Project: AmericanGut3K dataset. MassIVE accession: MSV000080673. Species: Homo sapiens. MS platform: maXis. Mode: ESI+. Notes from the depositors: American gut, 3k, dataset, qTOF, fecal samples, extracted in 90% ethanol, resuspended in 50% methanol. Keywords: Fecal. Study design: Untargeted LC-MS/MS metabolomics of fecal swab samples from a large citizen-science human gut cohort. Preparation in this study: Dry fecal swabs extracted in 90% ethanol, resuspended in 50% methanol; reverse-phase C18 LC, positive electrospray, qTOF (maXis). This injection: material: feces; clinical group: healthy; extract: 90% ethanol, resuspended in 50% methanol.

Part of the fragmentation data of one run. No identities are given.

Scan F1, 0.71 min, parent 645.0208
strong, over 25%: [202.9320 352.7969 429.9807 448.8555 457.8697 489.0422 491.5734 546.4962 567.1605]
weak, up to 25%: [208.9573 243.9465 252.8447 476.7761 511.2802 516.6867]

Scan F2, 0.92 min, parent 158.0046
strong, over 25%: [106.9925 125.0029]
weak, up to 25%: [74.9306 111.9656 112.0756 116.9536 116.9715 118.9387 135.9405 143.0117 144.9611 153.0000 158.0006]

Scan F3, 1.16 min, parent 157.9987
strong, over 25%: [125.0019]
weak, up to 25%: [74.9308 77.0071 97.9584 106.9942 107.9519 126.9559 128.9502 129.9799 151.9765 152.9991 153.9526 154.9398]

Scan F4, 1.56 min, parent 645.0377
strong, over 25%: [272.0923 339.8229 352.8151 416.9715 425.0194 530.9354 537.7632 550.8515 573.7804 600.0107 606.8964 611.1490 612.7126 623.6879 642.0143]

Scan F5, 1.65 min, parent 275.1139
strong, over 25%: [107.0752 198.9287 208.0179 231.1036 234.9548 252.9577 258.0731 259.1166]

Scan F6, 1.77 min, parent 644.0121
strong, over 25%: [644.0107]
weak, up to 25%: [185.1351 234.9555 265.8680 292.1097 295.0978 306.9528 323.9025 427.7678 435.9762 454.7176 483.8619 503.0879 528.9185 582.0140 602.0300 605.3751 640.9971 642.0064]

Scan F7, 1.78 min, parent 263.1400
strong, over 25%: [261.1285]
weak, up to 25%: [158.9641 207.0538 218.9586 226.1085 238.8849 244.9377]

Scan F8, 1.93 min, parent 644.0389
strong, over 25%: [115.0390 215.0398 222.0545 264.0071 283.0988 320.9868 329.0261 330.9253 348.9747 390.8790 397.1740 428.0795 432.9042 459.1560 470.7349 481.2435 482.9567 541.5574 546.9044 602.0284 638.9124 640.9965]

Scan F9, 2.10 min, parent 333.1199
strong, over 25%: [139.0704 231.0809 262.1667 275.0916 285.0117 286.1017 289.0824 290.0888 294.8542 294.9969 313.2148 331.2096]

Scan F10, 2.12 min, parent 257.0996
strong, over 25%: [239.1511 257.1009]
weak, up to 25%: [89.0600 140.0671 196.0915 200.8533 210.9658 212.0346 213.1063 233.0295 235.0091 235.9977 248.9387 252.9685]

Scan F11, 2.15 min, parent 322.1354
strong, over 25%: [320.1413]
weak, up to 25%: [124.9944 170.9149 171.1382 194.9360 206.0571 207.0760 218.9987 240.9118 240.9999 256.8860 262.0716 262.1325 274.8694 304.1632 306.1884 319.1416 320.0851 320.1859]

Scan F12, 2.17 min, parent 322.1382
strong, over 25%: [320.1407]
weak, up to 25%: [115.9579 145.0252 147.0830 189.0490 207.0522 217.1501 229.0003 246.0776 261.0905 262.1353 263.1421 263.2670 283.0263 319.1432 320.2227 322.1359]

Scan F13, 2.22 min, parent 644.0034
strong, over 25%: [644.0088]
weak, up to 25%: [127.9867 131.0834 239.1560 246.1251 249.0607 298.7920 306.1161 374.0421 413.4940 415.1668 431.5073 444.4390 458.9765 484.9801 503.9405 515.0418 549.8563 559.3295 568.4974 583.2090 601.8046 605.1168 633.0723 633.1611 637.9946 641.0162 642.0710]

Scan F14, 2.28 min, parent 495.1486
strong, over 25%: [495.1525]
weak, up to 25%: [146.0901 200.0985 286.1137 293.1002 336.8929 340.8919 375.2025 387.0370 388.3702 414.0135 429.9200 435.2894 437.8630 439.2100 455.0783 458.1537 468.2053 492.1177]

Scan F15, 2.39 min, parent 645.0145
strong, over 25%: [207.0416 232.9786 255.0601 291.9405 358.8555 375.8214 376.1062 388.8950 401.1577 504.1501 520.3220 601.9705 603.3438 622.0438 643.1251 645.0152]
weak, up to 25%: [397.1460 478.1105 518.2022 596.9767 643.1630 643.3305]

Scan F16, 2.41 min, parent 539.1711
strong, over 25%: [539.1757]
weak, up to 25%: [89.0498 171.0202 198.0564 228.1322 237.0712 259.1026 274.9368 278.3397 301.9709 319.1881 328.0279 335.0806 352.7051 355.0751 419.2206 420.2241 425.0285 426.0021 437.1797 448.8629 455.2654 477.3118 480.8824 481.0823 488.5853 495.9964 537.1927]

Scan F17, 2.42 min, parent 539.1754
strong, over 25%: [539.1742]
weak, up to 25%: [123.0815 133.0182 185.1180 222.1301 239.0933 310.7761 316.8980 319.1887 340.8118 363.0074 370.0434 371.1708 374.0373 389.0375 420.2281 421.0338 436.1293 496.7297 497.8279 512.3460 512.4523 515.1669 522.2653 523.2457 527.3151 537.1520 537.2529]

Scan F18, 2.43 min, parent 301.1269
strong, over 25%: [301.1258]
weak, up to 25%: [89.0605 102.0055 116.0313 133.0838 143.1326 165.1270 171.1176 174.0314 179.0385 201.0766 212.9477 219.0762 243.1166 260.9474 263.2450 264.2224 278.0488 280.2069 283.1576 299.0618]

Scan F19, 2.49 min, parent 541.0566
strong, over 25%: [156.0109 271.0320]
weak, up to 25%: [91.0854 108.0428 157.0140 158.0057 250.0065 269.2469 271.1172 272.0346 273.0296 458.9879 459.2970]

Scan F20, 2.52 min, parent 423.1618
strong, over 25%: [421.1692 423.1613]
weak, up to 25%: [159.0056 164.9346 165.0361 187.9650 188.9137 211.1434 237.0995 251.0831 277.1024 286.1158 295.1082 361.0821 363.0943 363.1593 364.0950 364.1693 365.1436]

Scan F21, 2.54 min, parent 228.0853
strong, over 25%: [181.0758 199.0870]
weak, up to 25%: [114.9730 123.0779 148.9124 154.0653 162.9678 171.9877 182.0701 186.9551 195.0604 200.0667 200.0910 204.0213 228.0862]

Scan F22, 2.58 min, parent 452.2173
strong, over 25%: [452.2203]
weak, up to 25%: [103.0514 121.0982 136.0827 147.1126 174.0967 185.9361 192.9858 208.0517 214.0166 238.9293 254.9982 275.1073 276.0995 309.0419 327.1753 339.0619 340.1051 349.1774 363.1705 375.7806 379.1382 384.1313 386.9734 407.1933 418.1161 435.2226 447.9745]

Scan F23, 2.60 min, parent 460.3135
strong, over 25%: [415.2584 460.3163]
weak, up to 25%: [89.0610 95.0834 159.1136 161.0430 176.1017 177.1150 178.1224 195.0583 243.2124 287.9424 313.0022 327.1978 371.8895 382.9688 392.0740 401.3676 405.0157 416.2490 417.2501 423.9531 439.1950 443.2090 458.2195]

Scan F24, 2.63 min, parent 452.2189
strong, over 25%: [393.2111 452.2190]
weak, up to 25%: [394.2098]

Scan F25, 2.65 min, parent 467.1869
strong, over 25%: [465.1891 467.1915]
weak, up to 25%: [207.0572 228.0809 251.0755 274.0086 282.9174 319.1363 330.0563 352.1473 382.1704 387.1609 398.9524 407.1896 424.1909 427.0089 447.1773 449.1865 450.0266 464.1995]

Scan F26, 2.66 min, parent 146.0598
strong, over 25%: [146.0613]
weak, up to 25%: [86.0631 123.9671 128.0537]

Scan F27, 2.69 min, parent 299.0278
strong, over 25%: [120.0445 184.0055 299.0297]
weak, up to 25%: [92.0536 109.0481 123.1196 136.0396 185.0143 187.0387 211.0609 237.0728 245.2307 248.9742 249.0669 252.0389 268.2032 273.0409 280.0219 281.0822]

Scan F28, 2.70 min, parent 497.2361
strong, over 25%: [495.2415 497.2365]
weak, up to 25%: [117.0017 193.0158 219.0872 231.0724 237.9727 281.0646 307.6947 331.1802 372.1935 393.2351 398.7435 436.8623 451.2193 456.9731 468.8565 495.1075 495.6976]

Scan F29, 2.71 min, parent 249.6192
strong, over 25%: [161.0648 163.0272 205.0933 207.0559 227.1047 233.0722]
weak, up to 25%: [89.0587 97.0685 145.0110 148.0592 154.0554 157.9703 161.0116 170.1212 174.0746 176.8851 181.0389 183.0815 189.0421 190.0963 203.8793 206.9226 225.0646 228.1060 232.2155 242.9943 245.0377 247.2987]

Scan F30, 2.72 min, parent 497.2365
strong, over 25%: [495.2410 497.2373]
weak, up to 25%: [393.2057 437.2339]

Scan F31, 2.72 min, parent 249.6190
strong, over 25%: [126.0434 161.0645 163.0269 183.0781 189.0511 205.0886 207.0566 227.1079]
weak, up to 25%: [141.0860 145.0197 148.0589 161.0271 165.0320 171.0267 174.0718 186.0246 191.0597 196.0831 210.0366 225.0646 234.0604 239.0701]

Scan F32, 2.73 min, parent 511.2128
strong, over 25%: [509.2169 511.2077]
weak, up to 25%: [120.0717 172.8825 189.0428 198.0775 198.0970 252.0809 275.0994 285.0953 328.0620 336.1362 413.8579 417.2657 419.1709 452.2264 477.9190 488.0260 509.1348 509.3231]

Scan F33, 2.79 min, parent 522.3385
strong, over 25%: [89.0596 133.0856 503.3058 520.3327]
weak, up to 25%: [87.0434 90.0636 131.0702 134.0899 175.0986 177.1125 178.1154 221.1383 265.1648 283.1757 309.1911 327.2007 353.2174 371.2257 397.2421 415.2528 459.2773 504.3077 505.3128 522.3399]

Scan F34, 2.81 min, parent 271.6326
strong, over 25%: [161.0627 163.0294 189.0475 207.0542 227.1040 249.1159 251.0817]
weak, up to 25%: [112.0259 112.0843 116.0699 133.0855 145.0148 147.0525 174.0735 178.8593 181.0419 183.0779 185.0772 205.0920 209.0545 210.0329 215.0561 217.1239 233.0694 251.0535 252.0858 259.0765 264.1384]

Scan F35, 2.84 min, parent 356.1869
strong, over 25%: [192.1033 356.1883]
weak, up to 25%: [89.0604 111.0555 149.0797 163.0238 165.0695 177.0778 177.1062 179.0851 180.8860 190.0847 193.0880 223.0249 231.1194 234.9588 245.0826 255.1225 321.0968 325.1460 354.0847 354.1668]

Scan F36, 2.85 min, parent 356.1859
strong, over 25%: [177.0801 192.1029 356.1857]
weak, up to 25%: [100.0795 121.0308 149.0859 175.0767 178.0794 189.1112 190.0844 192.0496 192.0782 193.1044 226.9944 239.1034 256.8298 295.0793 302.1395 315.0184 334.9138 340.0094 351.0771]

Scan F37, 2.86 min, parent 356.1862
strong, over 25%: [177.0800 192.1025 356.1852]
weak, up to 25%: [132.0684 148.0774 156.0751 160.1811 178.0808 190.0845 191.0863 193.1056 209.0289 218.9766 231.1049 240.1046 242.1207 246.7480 259.0865 291.1017 296.9261 298.8860 300.8574 314.9609 323.1228 325.0939 340.1025 354.2041]

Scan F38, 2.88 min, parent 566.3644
strong, over 25%: [89.0594 133.0859 547.3323 564.3584]
weak, up to 25%: [87.0436 90.0631 131.0699 134.0902 175.0969 177.1126 178.1156 221.1383 265.1644 283.1736 309.1910 327.2018 353.2190 459.2846 503.3058 548.3353 549.3411 550.3453 566.3658]

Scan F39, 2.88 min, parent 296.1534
strong, over 25%: [296.1547]
weak, up to 25%: [85.0286 89.0471 111.0395 134.0901 159.0247 167.9189 169.1198 172.0743 178.9765 181.9799 185.0596 199.0890 211.1952 212.0445 219.0853 221.0955 247.0495 251.1204 261.0760 269.0760 281.0925 289.1223 292.0379 293.0769 294.1456]

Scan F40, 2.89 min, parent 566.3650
strong, over 25%: [89.0598 133.0856 547.3318 564.3592]
weak, up to 25%: [87.0433 90.0647 107.0677 131.0725 134.0893 175.0962 177.1121 178.1168 221.1396 265.1648 283.1722 309.1948 327.2058 353.2182 371.2267 397.2416 415.2537 503.3066 548.3339 549.3369 566.3644]

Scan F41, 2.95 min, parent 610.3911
strong, over 25%: [89.0598 133.0858 591.3581 608.3859]
weak, up to 25%: [87.0435 90.0621 131.0697 134.0907 175.0956 177.1122 178.1178 221.1381 265.1643 309.1905 327.2034 353.2243 397.2391 547.3351 592.3596 593.3690 610.3871]

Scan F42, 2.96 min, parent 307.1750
strong, over 25%: [89.0576 133.0855 144.0762 166.0894 177.1123 188.1084 307.1709]
weak, up to 25%: [131.0698 167.0461 191.0741 193.0694 197.0264 210.1203 215.0688 221.1399 227.2060 229.1870 249.1113 256.8882 259.0772 261.9606 263.1150 263.1464 283.1674 289.2124 301.9698 303.1779]

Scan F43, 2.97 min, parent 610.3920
strong, over 25%: [133.0858 591.3583 608.3851]
weak, up to 25%: [87.0428 89.0598 90.0630 117.0915 131.0693 134.0890 175.0955 177.1123 221.1393 265.1636 283.1776 309.1854 592.3624 593.3646 610.3885]

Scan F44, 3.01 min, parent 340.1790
strong, over 25%: [340.1794]
weak, up to 25%: [89.0615 90.0624 118.9995 133.0845 139.8216 145.1068 146.8945 152.9999 166.0936 177.1138 178.9928 180.1047 182.0889 187.0045 188.1126 189.1095 196.0864 200.9938 210.1216 211.1230 222.1407 275.1986 300.1216 301.1676 315.9067 326.1407 330.9732]

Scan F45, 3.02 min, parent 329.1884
strong, over 25%: [89.0590 133.0834]
weak, up to 25%: [90.0639 102.0669 107.0760 117.0919 131.0687 144.0575 144.0754 166.0909 175.0939 177.1099 188.1011 190.0184 201.8500 210.1156 216.0231 217.9908 223.1186 228.9394 239.2378 256.0421 283.9641 287.9622 288.9646 298.1610 314.3621 327.2133]

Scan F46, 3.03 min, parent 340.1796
strong, over 25%: [340.1789]
weak, up to 25%: [89.0586 133.0659 133.0890 134.0881 147.9841 161.1001 166.0941 177.1103 188.1052 189.0739 198.9177 204.9360 235.0417 251.1172 252.0822 255.1236 274.9129 302.0155 316.1629 319.3724 320.0572 321.2008 329.6887 337.6722 338.1398 338.1741 338.3842]

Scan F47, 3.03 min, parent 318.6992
strong, over 25%: [80.0545 89.0597 102.0681 124.0805 133.0868 177.1135]
weak, up to 25%: [87.0456 90.0633 108.0797 111.0743 131.0716 134.0909 142.0923 146.0935 149.0616 155.0993 159.1026 164.1035 168.1021 178.1215 199.1256 219.1210 221.1405 222.1443 239.1519 283.1786 309.1852 317.1923]

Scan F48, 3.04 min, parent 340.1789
strong, over 25%: [340.1782]
weak, up to 25%: [87.0416 89.0579 131.0345 131.9117 133.0874 166.0890 176.0689 177.1133 196.1044 211.1154 219.1413 227.1072 239.1529 248.0954 266.9004 269.9390 288.9559 294.0141 294.1128 302.9844 317.1506 321.0740 329.6862 332.2193 337.6854 338.1786 338.6634]

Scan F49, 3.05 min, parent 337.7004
strong, over 25%: [89.0595 133.0846 144.0772 166.0856 188.1024 210.1192]
weak, up to 25%: [87.0452 117.0674 134.0896 163.0322 166.1320 167.0924 177.1129 189.0471 196.0931 207.0533 208.0558 218.1010 221.0667 240.1117 251.0408 262.1318 271.1332 283.1778 293.1464 310.1781 315.1587 320.9280]

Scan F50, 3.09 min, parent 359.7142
strong, over 25%: [89.0596 133.0858 144.0769 166.0909 177.1145 188.1020 210.1186 232.1330 351.2004]
weak, up to 25%: [87.0405 134.0905 155.1009 163.0260 169.0008 196.0890 207.0539 211.1265 221.1374 232.9258 251.0817 271.1181 276.1524 277.0890 329.1939 337.1699 339.8831 340.7153 351.6998]

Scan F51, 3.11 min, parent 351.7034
strong, over 25%: [89.0597 133.0869 144.0787 166.0945 177.1103 188.1034]
weak, up to 25%: [132.9995 134.0506 135.0880 149.0418 156.1069 176.8918 184.1044 200.1043 207.0850 210.1158 219.1196 221.1297 232.1323 263.0453 272.0748 283.1716 285.8819 294.8358 303.1439 307.1175 309.1622 334.1087]
